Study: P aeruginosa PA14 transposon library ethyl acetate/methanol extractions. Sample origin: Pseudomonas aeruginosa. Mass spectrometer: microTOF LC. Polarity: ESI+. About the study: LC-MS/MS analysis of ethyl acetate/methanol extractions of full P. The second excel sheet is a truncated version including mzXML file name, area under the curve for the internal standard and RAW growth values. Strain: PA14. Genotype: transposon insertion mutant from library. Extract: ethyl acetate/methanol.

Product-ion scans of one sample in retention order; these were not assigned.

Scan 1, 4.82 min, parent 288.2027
M/Z;height
146.062;4
147.069;6
175.065;37
176.067;5
186.056;13
187.059;2
188.072;10
189.076;3
202.086;2
286.185;12
288.199;100

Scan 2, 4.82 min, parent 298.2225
M/Z;height
146.055;5
158.070;5
159.070;43
160.072;9
172.078;50
173.081;4
174.082;4
174.946;3
183.069;11
184.076;12
185.080;10
198.094;8
210.094;7
211.097;6
224.107;7
225.113;4
296.201;28
298.220;100

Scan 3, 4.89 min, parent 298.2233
M/Z;height
117.053;9
159.072;100
160.085;11
172.078;43
173.080;11
174.062;6
175.067;9
184.077;90
185.085;44
186.091;20
200.093;6
210.094;9
211.097;9
212.117;7
239.092;7
272.247;9
277.128;6
296.205;19

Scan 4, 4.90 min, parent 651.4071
M/Z;height
84.083;4
109.101;5
135.120;45
147.066;6
153.056;10
153.129;100
154.130;13
171.065;5
171.138;79
172.142;5
183.072;8
189.149;24
239.091;21
257.115;5
275.114;15
292.051;4
293.123;5
323.254;6

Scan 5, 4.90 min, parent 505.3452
M/Z;height
73.068;13
83.046;11
83.092;9
109.104;20
111.117;7
126.103;8
135.121;22
153.131;61
154.128;20
171.138;100
203.017;6
272.174;6
282.083;8
311.086;7
366.117;7
489.306;10
491.141;9

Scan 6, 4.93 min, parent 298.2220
M/Z;height
105.042;4
129.076;4
130.066;4
131.068;4
147.063;4
159.067;18
160.088;4
169.092;4
172.075;19
173.084;5
175.064;4
184.077;35
185.082;15
186.095;13
200.113;5
211.102;4
296.202;17
298.218;100

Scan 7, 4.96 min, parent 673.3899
M/Z;height
153.126;5
171.064;4
185.017;5
211.132;14
229.067;5
286.174;6
315.104;75
316.113;10
357.188;5
381.261;61
382.261;24
389.893;5
503.242;26
504.266;5
527.320;23
528.322;13
534.945;7
673.380;100

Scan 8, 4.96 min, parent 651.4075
M/Z;height
97.067;6
111.046;6
135.118;13
153.128;100
154.132;9
157.056;4
171.063;5
171.138;83
172.139;6
189.153;6
239.090;8
275.116;8
293.118;5

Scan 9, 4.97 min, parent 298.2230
M/Z;height
158.059;5
159.068;74
160.071;11
168.082;18
172.076;51
174.095;5
177.043;8
183.068;7
184.075;100
185.082;85
186.089;18
196.075;5
198.092;17
210.096;7
228.133;7
248.907;5
256.200;5
296.196;20

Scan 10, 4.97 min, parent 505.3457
M/Z;height
71.093;4
80.059;6
95.080;6
97.104;7
107.083;4
135.115;18
153.128;100
154.132;5
167.078;6
171.138;66
172.137;11
236.066;4
263.236;4
276.152;5
340.306;11
414.691;9

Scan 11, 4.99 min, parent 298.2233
M/Z;height
146.060;5
159.067;87
168.082;9
172.076;63
173.085;19
183.072;6
184.077;100
185.083;40
186.093;18
187.098;5
198.093;14
199.097;7
210.092;6
296.195;5

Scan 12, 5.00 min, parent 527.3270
M/Z;height
154.125;10
159.070;9
183.098;12
187.059;22
188.065;9
211.132;100
227.106;10
245.102;14
286.198;8
303.211;12
329.142;12
357.187;93
358.182;11
381.260;95
382.271;10
384.263;10
399.199;11
525.202;10

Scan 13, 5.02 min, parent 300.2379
M/Z;height
159.069;58
160.074;8
168.085;6
172.076;41
173.080;11
184.079;30
185.083;17
186.087;21
198.093;8
298.218;100

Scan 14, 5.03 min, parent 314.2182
M/Z;height
146.060;12
147.069;13
158.062;9
159.068;72
160.070;13
162.055;25
172.079;30
173.087;11
174.058;15
175.062;100
176.068;21
184.075;16
186.088;27
188.072;54
198.091;14
202.086;10
298.218;9
312.234;75

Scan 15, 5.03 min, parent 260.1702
M/Z;height
104.052;5
146.062;14
147.066;7
159.038;5
160.101;7
175.063;39
176.069;13
186.057;15
188.067;13
260.167;100

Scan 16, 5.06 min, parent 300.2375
M/Z;height
159.069;30
168.081;7
172.077;24
173.082;6
184.076;36
185.082;27
186.085;5
298.219;100

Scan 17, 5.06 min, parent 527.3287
M/Z;height
85.032;7
103.104;8
169.045;7
193.142;7
211.130;54
227.093;9
270.190;7
271.102;7
286.176;7
301.227;7
357.188;63
358.185;41
359.186;7
381.264;100
382.267;12
394.108;8
397.240;7
433.237;7

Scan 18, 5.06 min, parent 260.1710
M/Z;height
146.061;29
162.050;18
175.063;100
176.067;63
186.061;16
188.070;46
188.152;14
189.080;16
200.067;17
202.074;14
258.149;18

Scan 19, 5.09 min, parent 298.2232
M/Z;height
159.069;70
160.070;4
168.082;14
172.076;55
173.082;15
184.078;100
185.083;62
186.090;21
198.092;8

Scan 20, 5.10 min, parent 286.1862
M/Z;height
118.069;5
144.089;6
146.063;11
158.062;6
161.040;5
162.053;13
172.075;7
174.056;17
175.063;94
186.055;100
187.059;26
188.068;19
189.077;14
200.069;10
202.087;10
229.058;7
243.083;6
247.131;5

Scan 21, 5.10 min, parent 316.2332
M/Z;height
146.060;8
159.066;30
160.072;9
162.058;23
172.075;17
174.056;5
175.061;24
184.076;13
185.081;8
188.071;9
189.078;7
198.093;12
203.090;5
226.131;6
227.104;5
314.211;100

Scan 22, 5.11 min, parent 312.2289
M/Z;height
118.062;21
146.065;67
159.067;55
162.049;33
172.083;30
175.063;100
183.064;31
184.077;70
185.083;22
186.058;38
188.075;74
190.080;22
198.092;58
200.067;39
209.083;20
227.037;25
227.100;22
312.225;44

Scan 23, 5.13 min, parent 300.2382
M/Z;height
159.069;20
160.075;6
168.082;2
172.077;14
173.083;3
184.078;16
185.083;9
186.092;5
298.219;50
300.234;100

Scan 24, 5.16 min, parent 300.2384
M/Z;height
159.069;100
160.072;25
168.074;15
169.094;6
171.023;5
172.080;59
173.085;21
175.068;6
184.074;20
185.085;31
186.088;11
188.073;4
198.098;7
214.121;7
221.027;5
228.128;6
242.156;7
298.216;79

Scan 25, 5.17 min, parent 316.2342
M/Z;height
130.070;11
144.048;11
146.062;18
158.064;12
159.068;100
162.057;39
172.074;27
175.062;71
176.072;17
184.072;22
186.094;81
188.070;29
189.082;10
202.084;21
214.123;15
245.111;13
298.213;21
314.215;94

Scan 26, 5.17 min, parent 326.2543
M/Z;height
94.076;9
105.035;9
146.036;14
148.027;10
159.068;34
160.077;17
168.079;10
172.075;65
173.079;20
184.077;34
196.075;8
198.093;49
199.098;10
200.108;13
212.104;17
238.136;8
310.220;12
324.233;100

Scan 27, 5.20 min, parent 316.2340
M/Z;height
144.053;8
158.063;14
159.069;100
160.075;16
162.052;25
163.058;8
172.075;38
173.091;8
175.066;51
176.074;14
177.051;6
186.089;17
188.076;10
214.115;11
227.100;6
228.131;10
298.216;24
314.214;53

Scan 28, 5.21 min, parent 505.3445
M/Z;height
97.066;11
135.117;18
153.129;100
171.141;23
172.140;6

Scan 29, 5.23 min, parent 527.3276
M/Z;height
100.974;5
135.112;5
169.050;7
187.052;4
211.131;69
213.136;5
229.136;4
250.184;6
301.147;5
344.861;4
357.189;40
358.192;6
359.202;8
381.260;74
382.268;17
397.228;5
423.277;7
527.321;100

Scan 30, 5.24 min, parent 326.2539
M/Z;height
146.029;11
159.068;17
160.077;8
168.085;8
170.058;7
171.057;6
172.077;63
174.088;4
175.059;6
184.078;13
185.083;13
190.037;7
198.094;24
199.091;8
226.107;8
256.171;8
324.235;66
326.250;100

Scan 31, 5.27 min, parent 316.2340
M/Z;height
69.071;3
144.049;3
158.062;6
159.070;39
160.069;7
162.057;9
170.083;3
172.079;12
173.080;3
174.058;2
175.065;26
176.075;5
186.093;18
188.074;2
202.083;4
298.220;4
314.214;20
316.230;100

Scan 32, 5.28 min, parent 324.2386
M/Z;height
146.060;7
159.068;23
160.072;17
171.073;5
172.077;60
173.082;7
176.078;6
183.078;10
184.076;47
185.079;17
186.087;12
198.091;38
199.099;19
200.119;17
209.083;10
224.111;13
285.078;6
324.237;100

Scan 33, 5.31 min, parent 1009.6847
M/Z;height
111.050;13
135.116;7
153.129;65
154.133;18
171.139;100
172.140;17
189.149;29
239.091;10
275.120;4
293.125;14
323.253;4
341.268;12
342.269;5
359.280;19
360.284;5

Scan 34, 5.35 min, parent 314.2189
M/Z;height
156.078;14
159.064;33
161.046;16
170.104;16
173.088;21
175.067;59
184.074;22
185.061;21
185.790;15
186.059;29
187.104;19
189.071;22
202.092;27
215.098;15
226.135;17
297.203;16
312.231;32
314.219;100

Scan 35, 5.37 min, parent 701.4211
M/Z;height
211.124;12
239.159;14
293.173;5
315.108;47
316.097;6
333.124;8
341.990;6
357.204;5
363.195;6
409.294;62
410.297;10
503.243;18
531.254;10
555.356;13
556.353;5
597.369;6
660.099;5
701.411;100

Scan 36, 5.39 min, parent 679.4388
M/Z;height
135.118;28
153.058;9
153.127;49
154.133;8
163.151;46
164.152;7
171.138;60
172.143;10
181.160;100
182.164;7
199.173;46
200.175;7
201.077;8
217.180;7
239.095;15
257.103;9
275.115;9
293.125;18

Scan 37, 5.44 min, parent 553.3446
M/Z;height
153.130;10
185.009;14
187.056;17
202.019;10
211.129;19
212.130;7
345.132;12
357.193;44
358.183;20
383.199;11
385.201;15
389.270;17
407.281;100
408.284;11
409.322;15

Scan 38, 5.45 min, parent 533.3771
M/Z;height
70.076;10
81.071;9
133.097;9
135.116;21
137.138;16
153.128;100
162.137;17
163.150;34
164.150;13
171.134;18
172.142;28
179.140;10
181.163;33
189.141;9
199.167;13
219.173;9
241.136;14
512.325;9

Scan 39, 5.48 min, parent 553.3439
M/Z;height
169.045;9
187.052;10
188.056;11
211.131;25
237.145;11
241.127;11
293.174;9
357.191;55
358.192;26
373.163;10
385.220;11
407.279;81
408.275;19
409.285;22
413.214;10
450.355;8
506.213;15
553.343;100

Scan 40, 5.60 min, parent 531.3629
M/Z;height
81.071;17
83.086;21
93.070;10
95.086;19
97.071;10
111.088;12
121.099;17
135.118;23
136.121;13
137.134;48
153.126;100
154.134;18
161.136;65
171.140;75
172.144;8
179.143;49
181.158;20
199.171;11

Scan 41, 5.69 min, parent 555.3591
M/Z;height
172.066;9
188.064;8
211.129;79
212.153;11
239.157;27
268.160;8
288.201;8
313.100;22
350.934;8
357.189;54
358.194;16
385.213;17
409.291;100
410.290;21
411.214;15
438.221;9
451.232;8
547.323;9

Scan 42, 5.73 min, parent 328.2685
M/Z;height
140.007;20
156.077;18
159.069;63
160.073;32
167.004;27
172.068;21
173.071;21
184.080;59
185.008;34
185.082;42
186.091;31
190.030;50
195.095;29
209.091;40
227.084;20
238.116;23
326.250;100
326.381;20

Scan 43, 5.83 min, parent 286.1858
M/Z;height
146.059;18
147.065;8
154.062;9
174.053;8
175.063;100
178.060;15
184.073;10
186.054;68
187.924;6
188.073;58
194.063;11
199.094;7
200.063;10
214.089;8
226.115;7
256.149;7
284.321;7

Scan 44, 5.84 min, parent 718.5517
M/Z;height
83.086;19
93.071;9
97.104;9
123.129;10
165.164;9
221.225;10
239.229;16
257.252;8
265.261;10
282.281;9
308.292;9
313.269;11
385.225;9
480.309;8
499.266;9
577.519;100
578.523;40
580.497;12

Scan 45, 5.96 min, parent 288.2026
M/Z;height
103.052;7
115.055;7
116.048;8
146.060;17
147.063;5
158.058;15
159.067;12
172.083;6
175.064;100
176.069;7
186.056;50
187.053;7
188.068;18
189.078;23
198.088;7
203.098;6
260.184;8
286.179;69

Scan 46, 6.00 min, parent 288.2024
M/Z;height
130.070;9
146.060;21
147.063;16
158.059;8
159.070;8
160.036;9
172.076;10
175.061;58
176.069;30
186.057;100
187.056;15
188.067;9
189.071;8
198.090;15
200.064;9
202.088;12
204.090;12
286.182;58

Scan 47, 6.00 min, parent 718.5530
M/Z;height
109.104;6
113.135;7
127.150;6
167.144;8
177.161;5
239.233;6
265.253;15
283.289;5
313.270;13
327.092;5
433.220;4
462.239;5
577.520;100
578.513;28
578.743;6
579.518;12
590.430;5
659.279;5

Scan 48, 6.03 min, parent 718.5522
M/Z;height
95.087;6
123.115;5
135.119;5
149.134;6
163.172;6
215.182;6
239.238;19
247.241;6
274.175;4
308.293;10
313.281;6
339.288;8
485.380;6
575.503;4
577.520;100
578.203;6
578.519;40
579.526;7

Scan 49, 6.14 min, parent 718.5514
M/Z;height
97.098;6
109.104;5
138.136;4
239.235;10
240.246;5
265.256;6
282.282;11
308.309;7
313.278;6
424.772;6
565.289;4
577.521;100
578.523;30
579.522;6
580.585;5

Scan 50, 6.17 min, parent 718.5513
M/Z;height
81.071;4
104.996;4
125.131;6
137.142;5
181.162;7
237.193;5
239.232;8
247.241;7
265.241;9
266.254;4
280.245;4
282.281;13
313.275;7
339.307;8
340.277;6
577.518;100
578.523;26
579.528;11

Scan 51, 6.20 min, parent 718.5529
M/Z;height
81.071;7
95.086;7
97.098;8
121.107;8
128.122;7
180.220;10
231.195;8
237.252;8
247.241;9
265.246;19
282.273;22
308.290;14
313.284;8
339.289;21
512.166;8
577.519;100
578.520;70
579.521;11

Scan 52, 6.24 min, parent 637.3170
M/Z;height
129.069;5
132.091;6
147.118;39
227.048;7
239.052;8
257.180;5
295.105;6
337.025;92
338.024;7
368.730;6
376.320;6
393.090;32
469.119;8
525.175;46
526.185;7
581.242;100
582.245;18
637.309;15

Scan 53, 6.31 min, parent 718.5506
M/Z;height
95.086;10
97.103;7
107.090;7
109.101;7
111.117;6
117.094;7
149.134;7
239.239;16
247.238;6
265.256;16
308.301;9
313.283;13
339.285;20
371.170;6
455.509;10
577.518;100
578.519;30
579.522;11

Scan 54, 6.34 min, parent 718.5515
M/Z;height
85.103;14
95.086;6
96.096;5
137.134;5
239.240;20
240.243;5
279.232;5
282.281;10
284.292;6
301.227;5
308.296;8
313.275;7
322.165;5
339.290;5
474.807;5
577.518;100
578.518;30
608.358;5

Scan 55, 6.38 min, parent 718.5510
M/Z;height
111.119;6
155.011;8
239.235;5
265.254;6
282.277;11
313.279;6
339.290;6
577.517;100
578.512;21

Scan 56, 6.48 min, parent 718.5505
M/Z;height
83.087;4
109.099;8
113.101;7
125.131;5
149.118;4
265.257;7
266.275;5
282.270;13
308.301;7
313.269;7
333.277;4
376.086;4
406.336;6
577.516;100
578.524;33
579.521;15

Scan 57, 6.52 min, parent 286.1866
M/Z;height
131.075;11
132.084;14
146.063;10
148.069;11
159.070;16
162.050;13
164.109;10
175.064;100
176.069;10
186.054;88
188.069;29
189.079;12
193.186;8
200.063;13
244.134;12
280.106;15
284.152;11
284.290;31

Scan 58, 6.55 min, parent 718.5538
M/Z;height
82.073;6
93.065;5
111.117;7
137.134;5
149.134;8
165.173;4
175.072;5
262.172;4
308.297;7
313.279;9
339.284;6
418.281;5
577.517;100
578.524;22
579.513;12

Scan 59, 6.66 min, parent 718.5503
M/Z;height
83.086;9
99.080;7
113.094;7
121.100;9
149.133;6
151.148;6
165.164;7
247.237;11
260.165;6
265.256;6
282.279;15
286.218;6
308.302;6
313.265;9
339.296;9
577.515;100
578.524;36
675.276;11

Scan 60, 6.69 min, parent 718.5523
M/Z;height
69.071;8
71.087;6
85.103;6
97.104;5
109.104;13
122.056;4
125.131;5
205.193;6
265.255;10
282.276;11
283.132;6
313.258;6
314.274;7
339.288;5
577.515;100
578.522;50
579.520;8
650.454;6
